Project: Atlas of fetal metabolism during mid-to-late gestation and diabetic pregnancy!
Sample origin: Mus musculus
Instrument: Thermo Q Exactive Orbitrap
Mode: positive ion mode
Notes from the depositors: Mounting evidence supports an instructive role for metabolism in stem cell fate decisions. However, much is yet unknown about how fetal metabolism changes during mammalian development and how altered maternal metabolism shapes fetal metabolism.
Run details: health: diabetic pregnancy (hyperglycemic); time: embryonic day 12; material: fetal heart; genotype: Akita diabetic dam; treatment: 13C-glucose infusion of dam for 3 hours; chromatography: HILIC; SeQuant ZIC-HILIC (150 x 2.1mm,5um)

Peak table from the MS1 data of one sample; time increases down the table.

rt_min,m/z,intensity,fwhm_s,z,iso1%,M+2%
13.42,200.9676,5.9e3,86,-,-,-
13.42,118.0525,5.2e3,21,-,-,-
13.42,415.2098,5.0e3,41,-,-,-
13.47,178.9858,1.1e4,276,-,-,-
13.47,244.0328,6.1e3,179,-,-,-
13.47,399.1432,5.4e3,178,-,-,-
13.47,218.1018,4.8e3,107,-,-,-
13.47,123.0071,4.8e3,41,-,-,-
13.53,212.1735,2.6e4,17,-,-,-
13.53,212.1173,2.0e4,31,-,-,-
13.53,189.1638,1.4e4,31,-,-,-
13.53,189.0660,8.9e3,17,-,-,-
13.53,266.9140,5.4e3,38,-,-,-
13.53,186.9523,4.3e3,14,-,-,-
13.59,212.0741,2.1e4,51,-,-,-
13.59,201.9725,1.2e4,277,-,-,-
13.59,233.0982,1.1e4,24,-,-,-
13.59,158.9216,7.7e3,277,-,-,-
13.59,118.1203,4.8e3,38,-,-,-
13.59,322.9091,4.7e3,34,-,-,-
13.59,241.0851,4.2e3,21,-,-,-
13.59,226.9038,4.0e3,24,-,-,-
13.64,211.1163,3.4e4,31,-,-,-
13.64,190.1314,2.4e4,27,-,-,-
13.64,144.1129,1.6e4,31,-,-,-
13.64,189.1066,1.6e4,27,-,-,-
13.64,189.1432,1.2e4,17,-,-,-
13.64,189.1610,1.1e4,17,-,-,-
13.64,189.1228,7.6e3,172,-,-,-
13.64,400.2225,6.9e3,17,-,-,-
13.64,252.1299,4.7e3,14,-,-,-
13.70,212.1765,4.5e4,76,-,-,-
13.70,262.9063,7.7e3,165,-,-,-
13.70,189.1482,6.0e3,138,-,-,-
13.70,309.0929,5.8e3,31,-,-,-
13.70,103.0868,5.7e3,314,-,-,-
13.70,118.0905,5.2e3,56,-,-,-
13.70,208.9343,4.7e3,63,-,-,-
13.70,137.0807,4.7e3,55,-,-,-
13.70,174.0758,4.4e3,52,-,-,-
13.70,82.0142,3.9e3,28,-,-,-
13.76,87.0557,3.7e3,38,-,-,-
13.81,260.0099,8.7e3,290,-,-,-
13.81,213.1117,5.0e3,52,-,-,-
13.81,216.1954,4.2e3,48,-,-,-
13.81,161.9985,4.0e3,31,-,-,-
13.81,135.0803,4.0e3,52,-,-,-
13.87,212.1303,5.3e4,17,1,9,-
13.87,344.9278,7.5e3,21,-,-,-
13.87,124.0410,6.9e3,24,-,-,-
13.87,220.1771,6.3e3,253,-,-,-
13.87,406.2213,4.5e3,41,-,-,-
13.87,382.1991,4.5e3,38,-,-,-
13.87,108.0809,4.0e3,42,-,-,-
13.93,279.9140,6.2e4,28,-,-,-
13.93,306.8512,1.8e4,31,-,-,-
13.93,469.0194,1.4e4,31,-,-,-
13.93,473.9748,1.1e4,28,-,-,-
13.93,300.8432,8.5e3,25,-,-,-
13.93,514.8569,7.2e3,14,-,-,-
13.93,347.8775,5.2e3,25,-,-,-
13.93,156.1381,4.9e3,59,-,-,-
13.93,325.8833,4.7e3,18,-,-,-
13.93,110.0602,4.6e3,127,-,-,-
13.98,262.8875,1.1e5,28,-,-,-
13.98,274.9585,1.1e5,28,-,-,-
13.98,284.8694,5.3e4,28,-,-,-
13.98,325.8957,1.8e4,28,-,-,-
13.98,270.1803,1.4e4,42,-,-,-
13.98,360.9051,1.3e4,28,-,-,-
13.98,366.9096,9.5e3,25,-,-,-
13.98,495.9565,9.0e3,21,-,-,-
13.98,320.9273,7.8e3,24,-,-,-
13.98,316.9272,7.2e3,21,-,-,-
13.98,278.8613,6.8e3,21,-,-,-
13.98,382.8867,6.5e3,17,-,-,-
13.98,259.9367,6.0e3,21,-,-,-
13.98,328.8330,5.6e3,14,-,-,-
13.98,104.0824,5.6e3,73,-,-,-
14.05,125.0960,5.3e3,100,-,-,-
14.05,190.9570,4.2e3,76,-,-,-
14.10,243.1369,2.3e4,48,-,-,-
14.10,223.9538,1.7e4,291,-,-,-
14.10,154.9899,1.4e4,106,-,-,-
14.10,196.0163,5.0e3,49,-,-,-
14.10,172.1096,4.5e3,28,-,-,-
14.10,246.2422,3.9e3,38,-,-,-
14.16,212.0697,1.2e4,21,-,-,-
14.16,101.0600,4.7e3,52,-,-,-
14.16,221.0736,3.9e3,18,-,-,-
14.23,183.1377,5.2e3,90,-,-,-
14.28,214.1795,4.3e3,31,-,-,-
14.34,337.8980,2.0e5,24,-,-,-
14.34,354.9245,1.4e5,28,-,-,-
14.34,212.0629,6.6e4,14,-,-,-
14.34,342.8534,5.7e4,28,-,-,-
14.34,359.8799,5.6e4,28,-,-,-
14.34,364.8352,4.9e4,28,-,-,-
14.34,386.8169,1.7e4,28,-,-,-
14.34,405.8494,1.0e4,20,-,-,-
14.34,416.8711,8.0e3,24,-,-,-
14.34,156.9903,7.8e3,277,-,-,-
14.34,548.9853,7.7e3,20,-,-,-
14.34,239.1484,7.5e3,76,-,-,-
14.34,408.7991,6.2e3,14,-,-,-
14.34,462.8530,6.2e3,28,-,-,-
14.34,314.1784,5.9e3,240,-,-,-
14.34,380.8091,5.7e3,17,-,-,-
14.39,400.8941,1.5e4,24,-,-,-
14.39,553.9413,7.1e3,20,-,-,-
14.39,396.8928,6.4e3,20,-,-,-
14.39,255.2311,4.7e3,24,-,-,-
14.39,316.2836,4.5e3,18,-,-,-
14.39,415.2098,4.5e3,35,-,-,-
14.46,236.1121,5.6e3,288,-,-,-
14.46,211.8485,5.4e3,93,-,-,-
14.46,118.0906,5.1e3,38,-,-,-
14.46,250.1796,5.0e3,21,-,-,-
14.51,186.1851,4.6e3,79,-,-,-
14.56,212.0600,7.3e4,110,-,-,-
14.56,220.9247,9.3e3,288,-,-,-
14.56,104.0592,5.7e3,135,-,-,-
14.56,222.1119,4.2e3,41,-,-,-
14.63,118.0501,5.1e3,233,-,-,-
14.63,528.4970,4.9e3,90,-,-,-
14.63,272.2576,4.7e3,42,-,-,-
14.63,342.2012,4.5e3,38,-,-,-
14.63,342.1688,4.2e3,45,-,-,-
14.63,82.0142,3.8e3,35,-,-,-
14.69,212.1386,1.3e4,94,-,-,-
14.69,100.0396,4.4e3,76,-,-,-
14.69,118.0828,3.7e3,31,-,-,-
14.74,227.1383,4.8e3,93,-,-,-
14.80,434.8908,3.1e4,28,-,-,-
14.80,439.8462,1.1e4,21,-,-,-
14.80,497.8867,8.3e3,21,-,-,-
14.80,226.1071,5.9e3,287,-,-,-
14.80,187.1437,3.7e3,21,-,-,-
14.85,417.8641,1.6e4,24,-,-,-
14.85,444.8011,6.2e3,14,-,-,-
14.85,382.1991,5.6e3,168,-,-,-
14.85,142.9383,4.2e3,45,-,-,-
14.85,198.1486,4.0e3,31,-,-,-
14.92,212.1358,1.8e4,52,-,-,-
14.92,91.0543,4.5e3,31,-,-,-
14.92,227.1998,4.2e3,28,-,-,-
14.97,212.0627,5.9e4,21,-,-,-
14.97,212.1194,1.3e4,147,-,-,-
14.97,304.9358,8.1e3,250,-,-,-
14.97,261.9452,7.6e3,267,-,-,-
14.97,369.9995,5.7e3,110,-,-,-
14.97,274.9352,4.2e3,51,-,-,-
14.97,234.0892,3.9e3,75,-,-,-
14.97,258.2420,3.6e3,34,-,-,-
15.03,142.9478,7.4e4,318,-,-,-
15.03,212.1304,6.6e4,41,-,-,-
15.03,217.9495,2.4e4,284,-,-,-
15.03,203.0062,2.3e4,287,-,-,-
15.03,209.0687,1.2e4,236,-,-,-
15.03,242.9988,1.1e4,287,-,-,-
15.03,124.0411,1.0e4,73,-,-,-
15.03,134.0808,6.9e3,315,-,-,-
15.03,240.9244,6.7e3,172,-,-,-
15.03,183.9745,6.6e3,195,-,-,-
15.03,171.1201,5.2e3,284,-,-,-
15.03,230.1743,5.2e3,35,-,-,-
15.03,140.9968,4.5e3,38,-,-,-
15.03,178.9026,4.5e3,31,-,-,-
15.03,536.1635,4.3e3,100,-,-,-
15.03,122.9698,4.1e3,58,-,-,-
15.03,318.1538,3.7e3,31,-,-,-
15.09,212.0122,3.9e4,73,-,-,-
15.09,201.1121,8.3e3,298,-,-,-
15.09,206.1388,5.2e3,148,-,-,-
15.09,118.0906,5.0e3,24,-,-,-
15.09,245.1490,4.7e3,154,-,-,-
15.09,376.0037,4.5e3,72,-,-,-
15.09,200.9677,4.1e3,34,-,-,-
15.09,208.9342,4.1e3,24,-,-,-
15.15,239.9316,1.5e4,294,-,-,-
15.15,362.0219,4.8e3,37,-,-,-
15.20,354.0226,5.5e3,182,-,-,-
15.20,296.9171,5.2e3,96,-,-,-
15.20,212.9853,5.2e3,199,-,-,-
15.20,250.1794,4.8e3,41,-,-,-
15.20,447.3453,4.7e3,109,-,-,-
15.26,340.0281,9.7e3,215,-,-,-
15.26,246.2423,5.1e3,37,-,-,-
15.26,232.1902,4.0e3,51,-,-,-
15.31,212.1774,4.3e4,30,-,-,-
15.31,125.0378,1.0e4,489,-,-,-
15.31,124.0410,7.1e3,31,-,-,-
15.31,394.1880,4.9e3,31,-,-,-
15.31,101.0599,4.8e3,58,-,-,-
15.37,163.0325,1.9e4,314,-,-,-
15.37,180.9037,7.3e3,304,-,-,-
15.37,423.1816,6.8e3,219,-,-,-
15.37,181.1219,5.6e3,24,-,-,-
15.37,118.0819,5.1e3,311,-,-,-
15.37,110.0714,4.9e3,24,-,-,-
